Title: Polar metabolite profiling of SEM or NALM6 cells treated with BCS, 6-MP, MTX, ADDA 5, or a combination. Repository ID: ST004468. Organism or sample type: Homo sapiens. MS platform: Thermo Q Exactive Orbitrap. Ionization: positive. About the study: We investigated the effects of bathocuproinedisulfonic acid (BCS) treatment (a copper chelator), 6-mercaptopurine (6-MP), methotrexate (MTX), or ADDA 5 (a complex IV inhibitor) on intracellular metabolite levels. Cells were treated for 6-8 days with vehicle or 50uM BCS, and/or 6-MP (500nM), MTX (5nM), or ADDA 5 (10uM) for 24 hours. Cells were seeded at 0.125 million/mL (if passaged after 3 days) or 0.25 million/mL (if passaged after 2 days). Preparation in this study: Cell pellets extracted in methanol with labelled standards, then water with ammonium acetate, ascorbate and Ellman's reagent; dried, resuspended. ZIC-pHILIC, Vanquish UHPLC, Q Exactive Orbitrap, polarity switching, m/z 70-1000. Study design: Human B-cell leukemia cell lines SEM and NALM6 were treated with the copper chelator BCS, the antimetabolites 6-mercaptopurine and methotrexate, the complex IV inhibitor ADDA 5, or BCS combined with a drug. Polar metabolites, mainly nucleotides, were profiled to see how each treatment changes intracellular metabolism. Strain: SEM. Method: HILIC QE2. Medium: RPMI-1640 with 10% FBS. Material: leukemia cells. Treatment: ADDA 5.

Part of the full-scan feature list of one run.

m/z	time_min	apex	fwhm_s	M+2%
156.077	8.91	6.8e6	24	-
118.079	8.91	2.7e6	22	-
90.055	8.94	1.8e6	13	-
94.062	8.96	3.2e6	12	-
334.124	8.99	2.2e6	13	-
430.109	9.01	8.5e6	12	3
323.095	9.01	2.1e6	15	-
345.056	9.04	1.7e7	18	2
367.038	9.04	3.7e6	15	-
268.102	9.04	2.5e6	37	-
170.058	9.06	8.8e6	15	-
348.070	9.06	2.4e6	13	-
146.093	9.11	2.8e6	13	-
249.108	9.13	1.0e7	37	2
664.116	9.16	1.5e7	13	6
126.022	9.16	7.2e6	6	-
120.066	9.16	3.0e6	28	-
130.045	9.18	1.8e6	7	-
84.044	9.21	2.3e7	10	-
201.051	9.23	1.8e6	13	-
147.076	9.26	3.9e8	16	1
84.044	9.26	2.8e7	15	-
101.071	9.26	1.0e7	6	-
232.081	9.26	4.0e6	18	22
148.073	9.26	3.0e6	15	-
130.050	9.28	4.1e8	16	1
131.053	9.28	2.3e7	16	-
171.076	9.28	9.4e6	16	-
101.071	9.28	8.8e6	15	-
147.072	9.31	2.0e6	13	-
209.077	9.31	2.0e6	19	-
233.077	9.33	8.9e6	18	-
177.039	9.38	6.4e6	19	-
215.066	9.40	1.9e6	16	-
361.057	9.43	4.7e6	22	-
116.034	9.43	3.2e6	10	-
141.018	9.43	1.9e6	20	-
133.061	9.45	6.6e7	10	1
263.087	9.45	6.0e7	12	1
245.077	9.45	8.5e6	12	-
87.055	9.45	7.3e6	10	-
333.086	9.48	2.1e7	20	4
383.039	9.48	2.4e6	16	-
303.082	9.48	2.0e6	12	-
347.072	9.50	7.5e6	13	-
191.066	9.50	6.8e6	12	-
106.050	9.50	6.1e6	10	-
329.061	9.50	5.8e6	10	-
257.077	9.50	4.5e6	12	-
321.092	9.50	3.5e6	13	-
336.090	9.50	3.4e6	29	-
276.071	9.50	2.2e6	18	-
166.071	9.50	1.8e6	16	-
104.071	9.50	1.8e6	13	-
224.076	9.50	1.8e6	10	-
294.082	9.52	7.7e6	9	-
250.092	9.52	6.4e6	12	-
302.098	9.60	2.5e6	13	-
148.060	9.65	2.6e8	16	1
102.055	9.65	2.0e7	15	-
149.064	9.65	1.6e7	15	-
154.074	9.65	3.8e6	15	-
144.066	9.65	2.5e6	25	-
84.044	9.67	2.6e7	12	-
131.053	9.67	6.8e6	12	-
125.000	9.67	4.8e6	6	-
180.087	9.67	4.4e6	25	-
184.063	9.67	3.3e6	18	-
162.076	9.69	1.5e7	25	-
184.073	9.74	7.8e8	20	1
367.139	9.77	4.7e7	12	2
399.144	9.77	6.4e6	18	5
206.055	9.77	3.1e6	19	-
184.080	9.79	4.0e6	18	-
185.071	9.79	2.5e6	22	-
262.050	9.82	7.2e6	20	-
131.118	9.82	2.7e6	39	-
350.071	9.82	1.8e6	18	-
102.055	9.84	5.5e6	9	-
134.045	9.84	3.1e6	6	-
263.087	9.89	8.5e6	15	-
134.045	9.89	4.5e6	9	-
688.134	9.89	4.0e6	12	15
84.044	9.89	3.5e6	42	-
505.069	9.96	8.1e7	13	7
508.073	9.96	1.1e7	13	7
329.061	9.99	3.1e6	23	-
419.081	9.99	2.2e6	16	-
98.984	9.99	2.0e6	6	-
120.066	10.01	3.5e6	7	-
477.081	10.04	3.3e7	18	3
321.092	10.04	1.1e7	18	3
459.070	10.04	9.7e6	25	4
173.021	10.04	2.3e6	12	-
196.061	10.06	6.1e6	16	-
250.092	10.11	1.2e7	15	1
275.087	10.11	7.4e6	29	-
428.036	10.18	4.6e6	18	-
230.066	10.23	2.1e6	18	-
166.078	10.23	2.1e6	19	-
166.063	10.23	1.9e6	16	-
320.108	10.25	6.2e6	16	3
204.087	10.25	1.9e6	16	-
166.071	10.28	3.1e8	19	1
608.089	10.28	4.5e6	15	5
120.066	10.30	1.0e7	22	-
102.055	10.30	3.6e6	15	-
293.098	10.38	1.2e7	15	2
210.061	10.42	7.1e6	16	-
192.050	10.42	5.8e6	19	-
191.066	10.42	5.5e6	16	-
231.097	10.42	2.5e6	23	-
174.040	10.42	1.9e6	18	-
350.071	10.45	5.4e6	25	-
322.076	10.45	2.1e6	25	-
329.061	10.47	3.6e6	13	-
296.097	10.47	2.3e6	29	-
332.061	10.47	1.8e6	28	-
291.082	10.50	4.4e6	13	-
204.050	10.55	4.1e6	13	-
231.011	10.57	5.1e6	13	-
314.108	10.62	2.8e6	13	5
337.087	10.65	1.9e6	50	-
263.124	10.67	5.1e6	13	-
148.061	10.77	1.2e7	9	-
165.088	10.77	7.3e6	6	-
339.103	10.77	2.0e6	41	-
95.060	10.82	1.9e6	59	-
347.072	10.92	1.2e7	18	3
369.054	10.92	4.1e6	13	3
322.077	11.02	1.9e6	29	-
340.087	11.07	1.4e7	16	2
391.098	11.07	4.0e6	16	7
313.066	11.14	2.9e6	15	-
210.061	11.16	1.4e7	12	2
508.003	11.19	2.4e7	15	3
737.994	11.19	3.8e6	13	20
529.972	11.21	8.5e6	18	16
405.009	11.21	3.0e6	16	-
231.011	11.21	2.5e6	25	-
570.999	11.21	2.4e6	16	18
226.056	11.21	2.2e6	15	-
365.082	11.24	1.5e7	23	2
136.062	11.24	2.7e6	52	-
134.045	11.41	4.8e6	12	-
177.051	11.41	4.2e6	12	-
247.056	11.48	3.6e6	12	-
277.103	11.56	1.9e6	12	-
305.098	11.58	4.0e6	12	2
327.080	11.58	2.1e6	12	-
190.035	11.63	3.7e6	39	-
208.045	11.63	2.3e6	55	-
225.072	11.65	2.5e6	37	-
229.046	11.68	4.8e6	22	-
236.124	11.80	3.8e6	21	-
216.050	11.80	2.5e6	10	-
346.088	11.80	1.8e6	15	-
364.098	11.85	1.6e7	12	3
347.072	11.88	9.2e6	19	3
247.056	11.93	4.8e6	16	-
307.077	11.98	3.8e6	15	2
123.040	11.98	2.0e6	16	14
366.066	12.03	4.1e6	18	3
162.076	12.05	1.2e7	40	1
322.077	12.08	3.2e6	16	-
180.087	12.13	1.4e7	39	-
613.125	12.25	1.9e6	22	6
484.976	12.28	3.6e6	16	4
364.098	12.30	8.1e6	13	-
307.077	12.40	2.1e6	15	-
363.067	12.53	3.1e6	15	3
408.113	13.30	2.0e6	15	4
363.055	13.33	4.0e6	17	3
385.037	13.36	2.3e6	17	3
101.071	13.94	3.2e6	109	-
322.076	14.04	1.6e7	14	2
344.058	14.04	1.4e7	14	2
665.128	14.04	3.0e6	11	7
304.066	14.04	2.5e6	14	2
367.134	14.07	1.8e6	14	3
155.127	14.25	2.9e6	18	-
137.104	14.25	2.0e6	20	-
175.119	14.78	5.9e7	27	-
185.127	14.81	2.2e7	27	-
176.103	17.00	4.1e6	36	1
165.087	17.85	2.1e7	34	1
118.086	18.51	1.8e6	44	-
128.958	18.68	3.9e6	35	-
128.949	18.71	3.2e6	22	-
402.882	18.73	1.2e7	29	4
570.847	18.73	6.8e6	26	4
654.829	18.73	6.6e6	23	-
464.882	18.73	4.6e6	29	-
632.846	18.73	3.7e6	28	-
716.829	18.73	3.4e6	26	-
358.892	18.73	2.1e6	30	-
968.775	18.73	1.9e6	25	-
424.864	18.76	1.2e7	30	3
592.829	18.76	7.2e6	26	6
486.864	18.76	5.9e6	28	-
738.811	18.76	3.5e6	23	-
252.928	18.76	3.5e6	33	-
466.841	18.76	2.0e6	22	-
128.953	18.78	5.0e8	35	1
274.910	18.78	1.5e8	32	2
234.918	18.78	1.5e8	33	1
168.946	18.78	4.0e7	35	-
552.811	18.78	2.4e7	26	3
614.810	18.78	6.9e6	25	-
698.792	18.78	5.0e6	26	-
764.737	18.78	3.9e6	23	-
720.774	18.78	3.2e6	26	-
541.820	18.78	2.1e6	23	-
499.828	18.78	1.8e6	22	-
340.882	18.80	1.0e8	30	-
380.874	18.80	6.5e7	29	2
486.839	18.80	2.7e7	26	4
318.900	18.80	1.3e7	30	3
658.774	18.80	1.0e7	23	-
592.803	18.80	9.9e6	26	9
508.847	18.80	8.4e6	26	-
208.939	18.80	6.9e6	35	-
636.792	18.80	6.8e6	23	-
676.810	18.80	6.7e6	23	-
296.918	18.80	5.6e6	33	-
822.793	18.80	3.7e6	23	-
698.765	18.80	3.4e6	26	-
906.776	18.80	3.1e6	26	-
804.758	18.80	2.5e6	23	-
446.846	18.83	4.8e7	28	3
530.829	18.83	7.5e6	28	4
314.902	18.83	7.0e6	30	-
548.866	18.83	3.0e6	29	-
782.774	18.83	2.9e6	26	8
354.895	18.83	2.6e6	28	-
760.792	18.83	2.5e6	25	-
884.793	18.83	2.3e6	25	-
800.811	18.83	2.1e6	25	-
844.774	18.83	1.9e6	22	-
526.883	18.83	1.8e6	29	-
420.867	18.85	3.6e6	26	-
380.900	18.85	2.3e6	29	-
928.758	18.85	2.2e6	26	-
341.885	18.88	3.7e6	30	-
342.886	18.88	2.0e6	32	-
128.957	18.93	3.4e6	33	-
171.149	19.27	2.5e6	269	-
250.892	19.32	3.8e6	14	7
290.884	19.32	3.1e6	14	6
356.856	19.32	1.8e6	14	6
160.901	19.34	5.9e6	6	-
144.928	19.37	1.8e7	17	6
306.858	19.39	1.8e6	12	-
266.865	19.42	2.6e6	14	14
160.901	19.44	1.7e7	8	15
282.839	19.47	2.1e6	26	21
94.930	19.52	3.7e6	9	-
298.813	19.60	1.8e6	29	-
176.875	19.62	1.4e7	26	22
94.930	19.62	4.2e6	18	-
118.086	19.83	2.1e6	49	-
